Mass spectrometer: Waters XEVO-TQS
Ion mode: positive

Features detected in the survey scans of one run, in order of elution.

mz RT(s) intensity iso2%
227.038 287 3.4e6 -
227.230 287 3.0e6 -
129.942 287 2.9e6 -
123.606 288 3.9e6 -
115.989 288 3.7e6 -
133.719 288 3.6e6 -
144.920 288 3.5e6 -
84.947 288 3.2e6 -
102.164 288 3.1e6 -
149.720 288 2.6e6 -
61.265 288 2.4e6 -
75.026 289 2.5e6 -
145.176 290 3.1e6 -
99.668 290 2.5e6 -
144.536 291 3.5e6 -
141.015 291 3.0e6 -
115.797 291 2.4e6 -
144.088 292 3.4e6 -
123.862 292 3.3e6 -
144.024 292 3.1e6 -
149.656 292 3.1e6 -
143.896 292 3.1e6 -
282.659 292 3.0e6 -
164.313 293 3.4e6 -
194.012 294 3.6e6 -
144.664 294 3.4e6 -
101.716 294 3.4e6 -
219.102 294 3.2e6 -
178.778 294 2.8e6 -
190.811 295 3.9e6 -
124.054 295 3.8e6 -
149.720 295 3.0e6 -
143.832 295 3.0e6 -
124.182 295 2.9e6 -
172.826 295 2.6e6 -
219.038 296 3.5e6 -
162.265 296 3.4e6 -
226.846 296 3.0e6 -
129.814 296 2.7e6 -
150.168 297 3.4e6 -
226.910 297 3.3e6 -
140.823 297 3.1e6 -
282.467 297 3.0e6 -
226.974 297 2.7e6 -
140.695 297 2.6e6 -
193.884 298 3.7e6 -
194.204 298 2.7e6 -
103.956 298 2.7e6 -
116.053 299 3.4e6 -
87.955 299 2.9e6 -
198.876 300 3.6e6 -
134.039 300 3.6e6 -
59.345 300 3.5e6 -
103.764 300 3.0e6 -
87.763 301 3.6e6 -
118.806 301 3.5e6 -
149.912 301 3.1e6 -
218.782 302 3.2e6 -
177.306 302 2.9e6 -
98.068 302 2.7e6 -
301.220 303 3.4e6 -
227.230 303 2.5e6 -
115.925 304 3.9e6 -
191.323 304 3.5e6 -
124.118 304 3.5e6 -
149.784 304 3.3e6 -
101.908 304 3.2e6 -
198.940 304 3.1e6 -
121.366 304 2.9e6 -
173.018 304 2.5e6 -
124.182 304 2.4e6 -
98.132 305 3.4e6 -
218.717 305 3.2e6 -
102.164 305 2.6e6 -
190.939 305 2.6e6 -
142.295 306 3.5e6 -
300.452 306 3.2e6 -
116.117 306 3.2e6 -
103.892 306 3.0e6 -
199.132 306 2.7e6 -
134.103 306 2.6e6 -
133.847 307 3.6e6 -
123.990 307 3.3e6 -
283.171 308 3.4e6 -
55.824 308 2.7e6 -
181.211 310 3.9e6 -
88.083 310 3.4e6 -
98.324 310 3.2e6 -
149.592 310 2.8e6 -
176.474 311 3.9e6 -
193.948 311 3.5e6 -
128.214 311 3.4e6 -
163.353 311 3.4e6 -
144.600 311 3.3e6 -
116.053 311 2.9e6 -
124.054 311 2.7e6 -
118.229 311 2.7e6 -
117.717 312 3.7e6 -
198.812 312 3.2e6 -
59.345 312 3.0e6 -
97.556 312 2.7e6 -
282.595 313 3.8e6 -
87.763 313 3.6e6 -
162.265 313 3.1e6 -
117.589 313 3.1e6 -
162.329 313 3.0e6 -
87.635 313 2.9e6 -
149.912 313 2.8e6 -
227.230 313 2.4e6 -
60.561 314 3.9e6 -
159.257 314 3.7e6 -
133.911 314 3.7e6 -
282.659 314 3.3e6 -
128.278 315 3.7e6 -
74.322 315 3.4e6 -
140.759 315 3.0e6 -
104.084 315 2.6e6 -
144.472 315 2.6e6 -
97.620 316 3.3e6 -
145.112 316 3.2e6 -
133.719 316 2.7e6 -
99.284 317 2.9e6 -
142.615 318 3.9e6 -
102.100 318 3.0e6 -
165.401 319 3.7e6 -
127.638 319 2.9e6 -
60.497 320 3.7e6 -
97.876 320 3.7e6 -
87.379 320 2.4e6 -
142.679 321 4.0e6 -
150.104 321 3.9e6 -
163.353 321 3.7e6 -
111.317 321 3.5e6 -
101.972 321 3.3e6 -
149.848 321 3.0e6 -
193.884 321 2.9e6 -
88.019 321 2.9e6 -
149.592 321 2.9e6 -
140.887 321 2.7e6 -
194.076 322 3.5e6 -
101.908 322 2.9e6 -
134.039 322 2.8e6 -
103.764 322 2.7e6 -
226.718 323 3.2e6 -
129.686 323 3.1e6 -
117.653 323 2.8e6 -
128.086 324 3.7e6 -
124.054 324 3.2e6 -
218.717 324 3.2e6 -
61.201 324 3.1e6 -
96.404 324 2.9e6 -
143.960 325 3.6e6 -
161.369 325 3.5e6 -
123.542 325 3.1e6 -
194.012 325 3.1e6 -
219.038 325 3.0e6 -
173.082 325 3.0e6 -
140.823 325 2.5e6 -
199.388 326 3.8e6 -
165.273 326 3.4e6 -
118.229 326 3.3e6 -
95.380 326 3.2e6 -
183.451 327 3.7e6 -
176.474 327 3.7e6 -
88.147 327 3.1e6 -
118.998 327 3.1e6 -
198.748 327 3.1e6 -
227.038 327 2.6e6 -
115.797 328 2.7e6 -
300.452 329 3.9e6 -
143.703 329 3.7e6 -
150.168 330 4.0e6 -
97.620 330 3.6e6 -
160.409 330 3.3e6 -
283.043 330 3.1e6 -
198.940 331 3.1e6 -
141.399 331 3.0e6 -
119.062 331 2.8e6 -
142.551 332 3.7e6 -
142.231 332 3.7e6 -
282.531 332 3.7e6 -
97.684 332 3.6e6 -
150.104 332 3.3e6 -
123.734 332 3.2e6 -
218.782 332 2.7e6 -
131.799 332 2.4e6 -
118.165 333 3.8e6 -
133.655 333 3.0e6 -
87.635 333 2.7e6 -
60.497 334 3.5e6 -
133.911 334 3.4e6 -
226.974 334 3.3e6 -
282.595 334 3.2e6 -
129.942 334 3.1e6 -
282.659 335 3.9e6 -
103.956 335 3.7e6 -
123.926 335 3.4e6 -
118.229 335 3.0e6 -
88.211 335 2.8e6 -
143.191 335 2.6e6 -
